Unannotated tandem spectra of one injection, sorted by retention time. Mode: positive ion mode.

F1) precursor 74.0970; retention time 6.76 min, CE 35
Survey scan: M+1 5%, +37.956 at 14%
m/z 57.0706 0.01 / 74.0971 1.00.

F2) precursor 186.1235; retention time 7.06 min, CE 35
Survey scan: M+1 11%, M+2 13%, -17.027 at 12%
m/z 67.0550 0.01 / 78.0250 0.01 / 80.9011 0.01 / 81.0705 0.02 / 121.9668 0.02 / 123.0808 0.02 / 123.1168 0.02 / 140.1183 0.02 / 144.9828 0.01 / 151.0760 0.02 / 170.1182 0.01 / 186.1240 1.00.

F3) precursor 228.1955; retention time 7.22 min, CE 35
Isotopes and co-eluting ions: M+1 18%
m/z 53.0343 0.10 / 67.0550 0.26 / 69.0705 0.19 / 71.0862 0.12 / 81.0705 0.57 / 83.0862 0.57 / 93.0707 0.13 / 95.0862 1.00 / 97.1017 0.16 / 104.8730 0.13 / 109.1017 0.51 / 119.0854 0.14 / 123.1173 0.22 / 133.1013 0.23 / 155.8755 0.13 / 177.9518 0.22 / 182.1188 0.13 / 187.1084 0.24.

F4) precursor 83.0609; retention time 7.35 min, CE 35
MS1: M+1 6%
m/z 54.6375 0.05 / 83.0609 1.00.

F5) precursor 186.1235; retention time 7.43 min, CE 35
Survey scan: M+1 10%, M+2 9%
m/z 67.0551 0.01 / 81.0705 0.02 / 82.9693 0.01 / 121.9663 0.04 / 123.1168 0.02 / 140.1183 0.02 / 144.9820 0.01 / 151.0764 0.01 / 170.1182 0.01 / 186.1240 1.00.

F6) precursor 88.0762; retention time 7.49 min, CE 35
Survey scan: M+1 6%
m/z 70.0658 0.17 / 88.0762 1.00.

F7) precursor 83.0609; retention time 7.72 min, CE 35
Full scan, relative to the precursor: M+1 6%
m/z 75.9670 0.04 / 83.0609 1.00.

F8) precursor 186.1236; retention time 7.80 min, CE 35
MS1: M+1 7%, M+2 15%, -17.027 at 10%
m/z 81.0706 0.02 / 121.9666 0.03 / 123.1174 0.01 / 140.1177 0.01 / 144.9818 0.01 / 151.0759 0.02 / 170.1181 0.01 / 186.1241 1.00.

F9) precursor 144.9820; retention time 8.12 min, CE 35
m/z 62.9299 0.13 / 80.9402 0.02 / 81.0706 0.06 / 85.0403 0.02 / 86.0608 0.08 / 100.0762 0.04 / 103.9563 0.07 / 104.0714 0.06 / 121.9664 1.00 / 144.9822 0.30.

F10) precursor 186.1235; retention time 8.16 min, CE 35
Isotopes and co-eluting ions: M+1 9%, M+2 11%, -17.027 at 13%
m/z 67.0549 0.01 / 81.0704 0.01 / 109.1007 0.01 / 121.9667 0.04 / 123.0808 0.02 / 123.1175 0.01 / 140.1187 0.02 / 144.9821 0.01 / 151.0756 0.01 / 168.1026 0.01 / 170.1177 0.01 / 186.1242 1.00.

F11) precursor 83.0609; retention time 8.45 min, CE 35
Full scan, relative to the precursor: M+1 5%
m/z 83.0610 1.00.

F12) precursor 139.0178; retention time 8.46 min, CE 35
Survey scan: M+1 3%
m/z 56.9656 1.00 / 95.0247 0.59 / 97.0767 0.20 / 98.0969 0.33 / 109.8601 0.21 / 121.0401 0.36 / 126.9123 0.20.

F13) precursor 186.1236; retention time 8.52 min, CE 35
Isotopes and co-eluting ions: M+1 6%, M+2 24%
m/z 50.0408 0.01 / 67.0550 0.01 / 76.9700 0.01 / 81.0706 0.03 / 121.9665 0.05 / 123.1171 0.02 / 140.1191 0.02 / 151.0762 0.01 / 170.1172 0.02 / 178.2267 0.01 / 186.1241 1.00.

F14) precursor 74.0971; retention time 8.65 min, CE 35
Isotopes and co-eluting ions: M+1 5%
m/z 57.0706 0.01 / 74.0971 1.00.

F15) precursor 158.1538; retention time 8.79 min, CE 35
m/z 57.9276 0.05 / 58.0659 0.11 / 59.0611 0.05 / 87.9370 0.04 / 89.9752 0.04 / 95.0860 1.00 / 99.0815 0.09 / 117.0660 0.05 / 117.1027 0.09 / 123.0808 0.07 / 141.0909 0.06 / 158.1540 0.92.

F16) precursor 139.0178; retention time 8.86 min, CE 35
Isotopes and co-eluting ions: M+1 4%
m/z 56.9656 1.00 / 81.9270 0.26 / 95.0244 0.37 / 111.0560 0.23 / 121.0400 0.30.

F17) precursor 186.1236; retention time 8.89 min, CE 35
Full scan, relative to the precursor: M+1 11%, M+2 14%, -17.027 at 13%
m/z 77.9476 0.01 / 81.0705 0.02 / 114.0082 0.01 / 121.9668 0.04 / 123.0810 0.01 / 123.1172 0.03 / 124.1122 0.01 / 140.1185 0.02 / 144.9828 0.01 / 151.0756 0.01 / 186.1242 1.00.

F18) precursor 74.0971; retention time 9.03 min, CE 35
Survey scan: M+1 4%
m/z 57.0706 0.01 / 74.0971 1.00.

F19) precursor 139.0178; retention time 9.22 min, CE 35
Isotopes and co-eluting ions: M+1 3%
m/z 56.9655 1.00 / 95.0247 0.91 / 97.0767 0.42 / 98.0972 0.40 / 111.0559 0.29 / 121.0402 0.40 / 121.0763 0.23.

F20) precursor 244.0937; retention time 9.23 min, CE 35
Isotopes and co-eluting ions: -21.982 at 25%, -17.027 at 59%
m/z 52.7511 0.54 / 64.7236 0.54 / 88.1091 0.54 / 109.1025 0.79 / 139.6987 0.62 / 226.1813 1.00.

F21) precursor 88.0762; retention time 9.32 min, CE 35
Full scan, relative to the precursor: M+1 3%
m/z 70.0658 0.19 / 88.0762 1.00.

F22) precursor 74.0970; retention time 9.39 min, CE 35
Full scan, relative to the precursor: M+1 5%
m/z 57.0706 0.01 / 74.0971 1.00.

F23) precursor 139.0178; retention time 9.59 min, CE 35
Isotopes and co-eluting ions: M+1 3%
m/z 56.9656 1.00 / 77.0725 0.19 / 95.0250 0.43 / 97.0767 0.49 / 98.0972 0.55 / 110.9706 0.20 / 111.0922 0.24 / 121.0402 0.42.

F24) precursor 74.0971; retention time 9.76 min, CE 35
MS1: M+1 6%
m/z 57.0706 0.01 / 74.0971 1.00.

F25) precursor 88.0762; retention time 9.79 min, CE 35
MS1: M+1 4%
m/z 70.0658 0.17 / 88.0762 1.00.

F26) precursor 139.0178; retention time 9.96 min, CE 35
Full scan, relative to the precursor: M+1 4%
m/z 56.9657 1.00 / 95.0245 0.34 / 97.0767 0.23 / 98.0605 0.16 / 98.0970 0.44 / 111.0925 0.23 / 121.0402 0.32.

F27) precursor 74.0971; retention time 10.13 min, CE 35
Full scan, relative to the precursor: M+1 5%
m/z 74.0608 0.03 / 74.0970 1.00.

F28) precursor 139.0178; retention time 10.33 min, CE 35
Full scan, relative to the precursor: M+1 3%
m/z 56.9654 1.00 / 76.0469 0.13 / 95.0245 0.41 / 97.0765 0.23 / 98.0971 0.30 / 110.0855 0.18 / 111.0921 0.25 / 121.0400 0.26 / 121.0764 0.27 / 125.0864 0.17.

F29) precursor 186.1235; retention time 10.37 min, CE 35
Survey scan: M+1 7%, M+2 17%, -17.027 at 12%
m/z 51.9047 0.01 / 57.9425 0.01 / 81.0705 0.02 / 101.9983 0.01 / 121.9664 0.04 / 123.0809 0.02 / 123.1170 0.02 / 140.1180 0.01 / 169.1216 0.01 / 186.1241 1.00.

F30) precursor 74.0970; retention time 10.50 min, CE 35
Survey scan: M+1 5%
m/z 57.0706 0.01 / 74.0971 1.00.

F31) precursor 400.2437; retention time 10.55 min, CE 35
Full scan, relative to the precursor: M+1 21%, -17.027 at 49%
m/z 101.9039 0.10 / 136.0663 0.09 / 145.0864 0.12 / 187.2382 0.10 / 193.1336 1.00 / 217.9261 0.11 / 349.2790 0.11 / 365.2073 0.16.

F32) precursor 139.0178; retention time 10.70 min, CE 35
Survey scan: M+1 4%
m/z 56.9656 1.00 / 95.0248 0.43 / 95.9651 0.19 / 97.0653 0.20 / 97.0767 0.22 / 106.8515 0.24 / 121.0401 0.38 / 130.0252 0.18.

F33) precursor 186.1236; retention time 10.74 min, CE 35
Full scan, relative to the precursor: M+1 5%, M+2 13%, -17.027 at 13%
m/z 67.0550 0.01 / 81.0706 0.03 / 95.9993 0.01 / 107.9109 0.01 / 121.9669 0.03 / 123.0808 0.01 / 123.1174 0.02 / 140.1179 0.02 / 144.9824 0.02 / 151.0751 0.02 / 186.1242 1.00.

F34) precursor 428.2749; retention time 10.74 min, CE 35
m/z 57.7227 0.76 / 146.9742 0.93 / 151.1699 0.86 / 194.2900 0.96 / 273.3449 1.00.

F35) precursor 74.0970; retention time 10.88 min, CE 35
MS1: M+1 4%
m/z 57.0706 0.01 / 74.0971 1.00.

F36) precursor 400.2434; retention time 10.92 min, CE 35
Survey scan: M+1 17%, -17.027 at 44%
m/z 50.9282 0.07 / 70.0587 0.08 / 145.0858 0.11 / 189.0981 0.11 / 193.1335 1.00 / 208.9341 0.09 / 392.8994 0.11.

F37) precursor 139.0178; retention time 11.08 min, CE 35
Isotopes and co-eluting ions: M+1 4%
m/z 56.9655 1.00 / 95.0247 0.32 / 98.0718 0.11 / 98.0970 0.19 / 101.0186 0.10 / 111.0565 0.15 / 121.0403 0.31 / 121.1006 0.12.

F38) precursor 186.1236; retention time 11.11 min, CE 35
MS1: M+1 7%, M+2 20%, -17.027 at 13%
m/z 69.0622 0.01 / 81.0704 0.02 / 121.9668 0.03 / 123.0808 0.02 / 123.1167 0.01 / 140.1181 0.01 / 168.1027 0.02 / 186.1243 1.00.

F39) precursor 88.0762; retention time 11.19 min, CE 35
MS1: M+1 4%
m/z 58.0659 0.01 / 70.0658 0.17 / 88.0762 1.00.

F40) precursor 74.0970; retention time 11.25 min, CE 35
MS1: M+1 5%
m/z 57.0706 0.01 / 74.0971 1.00.

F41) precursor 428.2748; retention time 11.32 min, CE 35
m/z 136.9861 0.90 / 146.8663 0.80 / 161.1740 0.83 / 353.3432 1.00 / 384.8110 0.90 / 396.0862 0.97.

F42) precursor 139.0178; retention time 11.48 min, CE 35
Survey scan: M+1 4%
m/z 56.9657 1.00 / 95.0249 0.31 / 98.0967 0.20 / 121.0396 0.45 / 121.0766 0.17.

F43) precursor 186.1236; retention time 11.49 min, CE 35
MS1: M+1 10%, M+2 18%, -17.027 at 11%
m/z 81.0705 0.02 / 109.1018 0.01 / 121.9667 0.03 / 123.0804 0.02 / 123.1172 0.02 / 140.1196 0.01 / 186.1241 1.00.

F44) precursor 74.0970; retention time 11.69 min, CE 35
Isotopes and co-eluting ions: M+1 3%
m/z 57.0706 0.01 / 74.0971 1.00.

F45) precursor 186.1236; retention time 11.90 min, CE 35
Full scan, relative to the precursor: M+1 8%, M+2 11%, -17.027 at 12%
m/z 81.0707 0.02 / 82.0658 0.01 / 121.9664 0.02 / 123.0808 0.02 / 123.1173 0.02 / 140.1177 0.02 / 141.1368 0.01 / 151.0760 0.02 / 166.1791 0.01 / 186.1242 1.00.

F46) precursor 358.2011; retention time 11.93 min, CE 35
m/z 51.9069 0.77 / 60.9029 0.81 / 78.0385 0.72 / 112.9543 0.87 / 119.0532 0.93 / 270.7357 1.00.

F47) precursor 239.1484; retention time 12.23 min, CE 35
m/z 78.5625 0.14 / 80.2601 0.14 / 89.0603 1.00 / 92.2229 0.15.

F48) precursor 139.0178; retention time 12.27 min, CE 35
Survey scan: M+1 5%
m/z 56.9657 1.00 / 62.9018 0.19 / 64.0893 0.19 / 95.0246 0.37 / 111.0923 0.20 / 116.9846 0.18 / 121.0399 0.59.

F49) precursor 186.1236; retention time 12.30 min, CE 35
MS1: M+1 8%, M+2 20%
m/z 63.9670 0.01 / 80.0835 0.01 / 81.0705 0.02 / 85.0655 0.01 / 104.9495 0.01 / 109.1017 0.01 / 110.9488 0.01 / 121.9669 0.03 / 123.1172 0.02 / 140.1186 0.02 / 144.9824 0.01 / 151.0751 0.02 / 168.1016 0.01 / 186.1243 1.00.

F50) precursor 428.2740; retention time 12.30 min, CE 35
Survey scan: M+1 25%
m/z 56.8278 0.72 / 61.1275 0.75 / 73.0614 0.74 / 85.1836 0.95 / 108.3888 0.83 / 152.7563 0.85 / 249.1838 1.00.

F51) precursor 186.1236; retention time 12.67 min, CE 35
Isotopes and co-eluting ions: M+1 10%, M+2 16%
m/z 56.9709 0.01 / 60.0232 0.01 / 67.0548 0.01 / 81.0707 0.04 / 121.9661 0.03 / 123.0810 0.02 / 123.1169 0.02 / 124.0865 0.01 / 151.0757 0.03 / 186.1243 1.00.

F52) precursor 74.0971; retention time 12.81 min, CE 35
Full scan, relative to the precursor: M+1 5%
m/z 57.0705 0.01 / 74.0971 1.00.

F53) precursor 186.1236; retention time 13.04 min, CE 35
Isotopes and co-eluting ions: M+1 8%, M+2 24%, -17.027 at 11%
m/z 81.0706 0.02 / 82.0658 0.02 / 121.9670 0.02 / 123.0809 0.01 / 123.1173 0.01 / 140.1182 0.03 / 144.9829 0.01 / 153.9651 0.01 / 186.1243 1.00.

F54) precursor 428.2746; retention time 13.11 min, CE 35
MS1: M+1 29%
m/z 82.9784 0.88 / 280.1711 0.96 / 286.2338 0.96 / 409.4464 1.00 / 416.7547 0.92.

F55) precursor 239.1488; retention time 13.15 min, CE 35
m/z 89.0601 1.00 / 95.9938 0.19 / 123.0812 0.25 / 129.0618 0.18 / 142.8478 0.19 / 193.1343 0.43.

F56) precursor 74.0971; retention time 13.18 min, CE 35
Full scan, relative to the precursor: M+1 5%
m/z 57.0706 0.01 / 74.0971 1.00.

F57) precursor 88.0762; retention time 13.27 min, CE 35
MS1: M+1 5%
m/z 70.0658 0.19 / 88.0763 1.00.

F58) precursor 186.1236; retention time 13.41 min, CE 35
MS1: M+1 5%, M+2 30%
m/z 61.9115 0.01 / 67.0548 0.01 / 81.0707 0.01 / 121.9667 0.02 / 123.0810 0.01 / 123.1174 0.02 / 140.1180 0.01 / 168.1017 0.01 / 186.1243 1.00.

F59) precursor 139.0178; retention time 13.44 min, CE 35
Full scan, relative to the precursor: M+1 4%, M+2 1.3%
m/z 56.9656 1.00 / 95.0246 0.25 / 97.0654 0.14 / 98.0972 0.23 / 111.0560 0.13 / 121.0402 0.29.

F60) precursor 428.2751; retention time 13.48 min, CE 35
m/z 74.1003 0.65 / 207.8561 0.92 / 376.2155 1.00 / 402.2411 0.99.

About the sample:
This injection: a blank or control run
